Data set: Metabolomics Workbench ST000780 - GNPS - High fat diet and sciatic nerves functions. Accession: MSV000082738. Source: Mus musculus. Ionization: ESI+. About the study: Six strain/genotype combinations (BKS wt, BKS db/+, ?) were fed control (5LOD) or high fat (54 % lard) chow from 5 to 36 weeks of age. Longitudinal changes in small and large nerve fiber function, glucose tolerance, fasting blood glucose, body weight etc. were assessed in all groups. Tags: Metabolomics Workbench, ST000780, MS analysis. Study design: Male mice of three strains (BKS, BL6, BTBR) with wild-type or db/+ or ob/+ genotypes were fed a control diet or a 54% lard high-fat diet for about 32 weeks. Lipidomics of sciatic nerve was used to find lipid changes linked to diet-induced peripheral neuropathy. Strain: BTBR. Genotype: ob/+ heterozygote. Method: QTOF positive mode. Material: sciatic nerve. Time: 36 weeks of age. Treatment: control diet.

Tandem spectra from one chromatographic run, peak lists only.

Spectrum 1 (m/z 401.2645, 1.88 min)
59.0640; 4 | 85.0296; 24 | 86.0399; 2 | 88.0757; 2 | 145.1034; 2 | 217.0245; 5 | 240.2368; 5 | 257.1987; 3 | 267.1611; 26 | 281.1723; 5 | 281.1837; 2 | 285.1751; 5 | 289.0522; 3 | 289.0647; 10 | 301.1349; 6 | 316.0566; 3 | 341.1731; 2 | 341.1921; 14 | 341.2672; 3 | 342.2730; 21 | 343.1936; 3 | 343.2097; 3 | 343.2947; 4 | 383.3262; 10 | 384.2565; 13 | 401.2663; 100

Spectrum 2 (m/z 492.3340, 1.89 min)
100.1132; 41 | 149.0278; 8 | 195.0382; 10 | 207.0628; 14 | 251.0492; 29 | 283.0905; 5 | 307.1070; 29 | 321.0306; 15 | 363.1528; 5 | 363.1729; 77 | 377.0904; 38 | 377.1132; 6 | 397.0667; 8 | 419.2308; 61 | 433.1469; 6 | 475.2094; 64 | 475.2927; 100 | 492.3293; 48

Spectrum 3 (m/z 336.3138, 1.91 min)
89.0601; 23 | 133.0852; 8 | 151.0956; 100 | 319.2835; 37 | 336.3171; 29

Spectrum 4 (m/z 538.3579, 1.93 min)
100.1106; 40 | 100.1206; 6 | 135.0830; 5 | 159.1064; 8 | 161.1348; 10 | 184.0752; 8 | 263.1257; 44 | 281.0562; 17 | 305.1716; 60 | 343.1948; 15 | 344.1973; 30 | 376.3128; 15 | 418.1787; 4 | 439.2418; 100 | 478.1865; 69 | 479.1833; 4 | 480.3487; 13 | 502.2784; 18 | 521.1922; 18 | 538.3533; 94

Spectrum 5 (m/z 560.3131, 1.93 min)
86.1003; 4 | 104.1072; 2 | 195.0288; 4 | 261.2171; 5 | 305.2420; 2 | 321.2042; 5 | 418.2985; 8 | 419.3130; 14 | 501.2297; 15 | 501.2604; 22 | 504.2841; 5 | 543.3808; 21 | 560.3066; 100

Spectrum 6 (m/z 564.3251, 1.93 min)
100.1118; 31 | 119.0829; 11 | 133.0622; 7 | 220.1356; 11 | 223.1460; 10 | 225.0644; 11 | 235.1451; 57 | 237.1609; 24 | 279.1147; 2 | 281.1154; 2 | 299.1161; 2 | 313.1354; 16 | 331.1437; 47 | 435.1548; 3 | 459.2033; 5 | 465.2208; 38 | 504.2857; 8 | 547.2513; 7 | 547.2693; 12 | 564.3212; 100

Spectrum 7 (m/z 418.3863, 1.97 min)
100.1133; 7 | 291.2753; 5 | 309.2762; 11 | 383.3140; 100 | 401.3281; 13 | 418.3916; 9

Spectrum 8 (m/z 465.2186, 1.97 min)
119.0839; 17 | 131.0852; 6 | 149.0585; 15 | 167.0583; 7 | 194.1062; 5 | 195.0330; 11 | 197.0777; 12 | 208.1245; 10 | 220.1197; 18 | 220.1288; 21 | 223.1461; 27 | 225.0688; 8 | 235.1465; 100 | 237.1623; 16 | 313.1387; 14 | 331.1467; 72 | 405.1621; 5

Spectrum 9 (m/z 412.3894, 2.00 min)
59.0623; 100 | 100.1125; 34 | 217.0177; 6 | 218.0202; 6 | 232.9827; 17 | 293.0031; 13 | 412.3882; 92

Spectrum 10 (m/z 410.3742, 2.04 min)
59.0620; 55 | 115.0788; 2 | 149.0237; 41 | 167.0351; 4 | 169.1807; 2 | 375.2565; 11 | 391.9915; 2 | 393.2253; 11 | 393.3127; 3 | 393.3787; 2 | 410.3755; 100

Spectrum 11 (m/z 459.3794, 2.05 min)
59.0623; 48 | 282.2802; 6 | 338.9703; 4 | 402.0801; 16 | 459.3754; 100

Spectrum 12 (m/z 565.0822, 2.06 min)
116.9695; 4 | 195.0348; 29 | 268.9550; 7 | 310.9955; 7 | 329.0087; 18 | 371.0529; 100

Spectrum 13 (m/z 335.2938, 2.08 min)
67.0579; 9 | 121.1039; 13 | 275.1596; 100 | 317.2835; 41

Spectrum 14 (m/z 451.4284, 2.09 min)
59.0624; 5 | 83.0877; 4 | 100.1124; 36 | 335.2972; 13 | 352.3215; 100 | 451.4238; 50

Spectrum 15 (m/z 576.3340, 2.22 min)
119.0854; 30 | 133.0653; 6 | 263.1272; 11 | 307.1163; 3 | 397.1987; 12 | 411.1769; 4 | 531.2720; 61 | 576.3297; 100

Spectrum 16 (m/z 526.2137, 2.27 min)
223.0507; 5 | 327.2032; 5 | 453.1235; 10 | 509.1835; 100

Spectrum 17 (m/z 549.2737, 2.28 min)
119.0855; 29 | 120.0890; 11 | 133.0642; 6 | 263.1273; 7 | 264.1306; 5 | 355.2821; 4 | 398.2047; 8 | 412.1838; 4 | 489.2223; 7 | 532.2776; 100

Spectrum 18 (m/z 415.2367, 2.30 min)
295.1946; 100 | 313.2064; 15 | 355.2162; 24

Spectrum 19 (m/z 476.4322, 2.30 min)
100.1118; 22 | 195.0357; 4 | 295.1939; 54 | 296.1977; 100 | 313.2141; 6 | 314.2081; 13 | 355.2158; 17 | 356.2224; 49 | 374.2280; 7 | 416.2404; 9 | 476.4309; 94

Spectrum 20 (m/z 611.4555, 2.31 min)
295.1944; 100 | 313.2031; 17 | 355.2207; 11 | 491.2230; 7 | 551.4339; 79 | 611.4543; 27

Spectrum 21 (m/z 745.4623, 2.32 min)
232.9819; 11 | 427.0100; 4 | 489.2212; 100 | 710.4470; 4 | 745.4648; 28

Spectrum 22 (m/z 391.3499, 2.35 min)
59.0624; 74 | 116.9673; 17 | 117.9674; 5 | 149.0231; 100 | 167.0362; 17 | 177.0906; 4 | 195.0366; 19 | 196.0412; 13 | 197.0386; 25 | 261.1487; 6 | 279.1581; 7 | 283.1515; 6 | 359.2084; 6 | 373.0595; 12 | 391.3530; 100

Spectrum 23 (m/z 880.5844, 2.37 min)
119.0875; 6 | 151.0949; 6 | 333.3047; 9 | 350.3291; 12 | 397.1993; 8 | 411.1899; 5 | 531.2717; 100 | 548.2993; 37 | 880.5964; 9

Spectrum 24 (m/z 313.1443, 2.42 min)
59.0635; 19 | 91.0547; 100 | 92.1014; 7 | 100.1107; 20 | 118.0848; 16 | 119.0953; 22 | 133.1035; 9 | 147.1187; 9 | 149.0246; 94 | 205.0869; 24 | 295.2027; 32 | 296.2354; 4

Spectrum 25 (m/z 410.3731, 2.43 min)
59.0622; 46 | 100.1109; 3 | 113.1307; 3 | 149.0232; 66 | 155.1183; 6 | 167.0311; 9 | 217.0165; 5 | 232.9762; 4 | 261.1507; 11 | 279.1604; 16 | 321.2149; 7 | 336.1796; 5 | 393.2243; 17 | 393.3159; 17 | 410.3759; 100

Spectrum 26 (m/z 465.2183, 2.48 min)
59.0608; 7 | 117.0746; 7 | 119.0887; 11 | 131.0816; 6 | 195.0372; 12 | 197.0787; 4 | 217.0091; 4 | 220.1241; 61 | 223.1482; 19 | 235.1452; 98 | 237.1647; 20 | 257.0442; 6 | 281.1072; 11 | 293.3040; 17 | 311.3105; 8 | 330.0963; 5 | 331.1440; 100 | 344.0175; 5 | 347.3066; 16 | 361.2056; 67 | 403.2051; 10 | 403.2221; 6 | 403.2504; 7 | 405.1938; 12 | 447.3153; 17 | 465.2250; 13

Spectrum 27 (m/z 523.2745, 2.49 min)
59.0621; 11 | 321.2098; 6 | 403.2139; 100 | 463.2278; 14 | 523.2717; 65

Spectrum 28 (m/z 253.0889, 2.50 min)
59.0624; 41 | 88.9370; 4 | 116.9678; 72 | 134.9786; 5 | 195.0356; 100 | 253.0896; 11

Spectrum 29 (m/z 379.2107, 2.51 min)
100.1126; 23 | 101.0583; 5 | 149.0221; 88 | 202.0466; 11 | 214.9503; 39 | 217.0095; 15 | 217.0203; 59 | 258.9687; 12 | 261.1502; 28 | 279.0909; 12 | 280.0923; 71 | 321.2122; 100 | 338.1865; 9 | 379.2108; 24

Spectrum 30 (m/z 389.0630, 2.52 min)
116.9682; 27 | 195.0357; 100 | 371.0555; 22 | 389.0638; 5

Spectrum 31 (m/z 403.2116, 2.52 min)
195.0330; 5 | 209.0805; 2 | 217.0174; 2 | 249.1230; 3 | 321.1989; 3 | 321.2208; 4 | 343.1977; 12 | 343.2260; 1 | 403.2131; 100

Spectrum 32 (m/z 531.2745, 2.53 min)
119.0845; 43 | 133.0623; 10 | 217.0206; 5 | 247.1277; 7 | 263.1245; 4 | 397.1898; 2 | 397.2087; 9 | 411.1728; 9 | 411.1920; 2 | 471.2993; 2 | 471.3345; 10 | 472.3006; 9 | 531.2741; 100

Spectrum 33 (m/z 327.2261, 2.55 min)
62.0608; 1 | 77.0363; 2 | 77.0470; 2 | 98.9867; 2 | 152.0626; 16 | 153.0682; 5 | 168.0613; 2 | 174.9938; 2 | 215.0248; 16 | 228.0979; 2 | 233.0346; 10 | 251.0481; 4 | 310.1946; 2 | 310.2767; 2 | 327.2276; 100

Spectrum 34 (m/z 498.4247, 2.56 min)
89.0622; 5 | 90.0637; 2 | 133.0835; 10 | 134.0893; 4 | 135.0905; 2 | 177.1148; 5 | 179.1168; 2 | 283.1765; 14 | 284.1804; 36 | 285.1812; 30 | 344.9402; 11 | 356.9759; 2 | 372.9684; 13 | 372.9835; 6 | 385.0127; 7 | 412.2703; 2 | 463.1162; 3 | 481.3796; 4 | 481.3962; 9 | 481.4166; 3 | 498.4272; 100

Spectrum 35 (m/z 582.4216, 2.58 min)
184.0729; 13 | 300.2943; 6 | 459.2182; 13 | 461.2198; 8 | 477.2245; 5 | 506.3618; 7 | 520.2688; 12 | 520.2928; 7 | 522.2729; 6 | 524.3696; 100

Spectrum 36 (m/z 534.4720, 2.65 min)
83.0855; 2 | 100.1106; 19 | 119.0842; 3 | 120.0897; 2 | 195.0358; 4 | 239.1529; 4 | 397.0438; 9 | 437.3320; 5 | 474.3054; 5 | 534.4717; 100

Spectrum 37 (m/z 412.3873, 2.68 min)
59.0627; 80 | 100.1138; 30 | 217.0198; 9 | 218.0258; 12 | 232.9825; 21 | 250.9968; 5 | 256.2303; 4 | 293.0056; 19 | 353.2642; 47 | 376.3279; 6 | 377.3265; 9 | 395.3076; 6 | 412.3874; 100

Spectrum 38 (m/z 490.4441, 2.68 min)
100.1120; 31 | 295.1954; 15 | 296.1960; 42 | 297.1969; 7 | 310.2150; 6 | 314.2133; 5 | 370.2399; 4 | 429.2395; 6 | 429.2540; 4 | 430.2542; 100 | 490.4487; 88

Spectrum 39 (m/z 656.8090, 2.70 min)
526.1788; 4 | 527.1845; 12 | 581.2457; 8 | 582.2454; 10 | 583.2468; 44 | 637.3039; 24 | 638.3040; 4 | 639.3105; 100 | 640.3169; 9

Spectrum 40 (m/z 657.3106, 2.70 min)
528.1862; 5 | 583.2471; 11 | 584.2486; 31 | 637.3058; 8 | 638.3097; 7 | 639.3115; 6 | 640.3120; 100
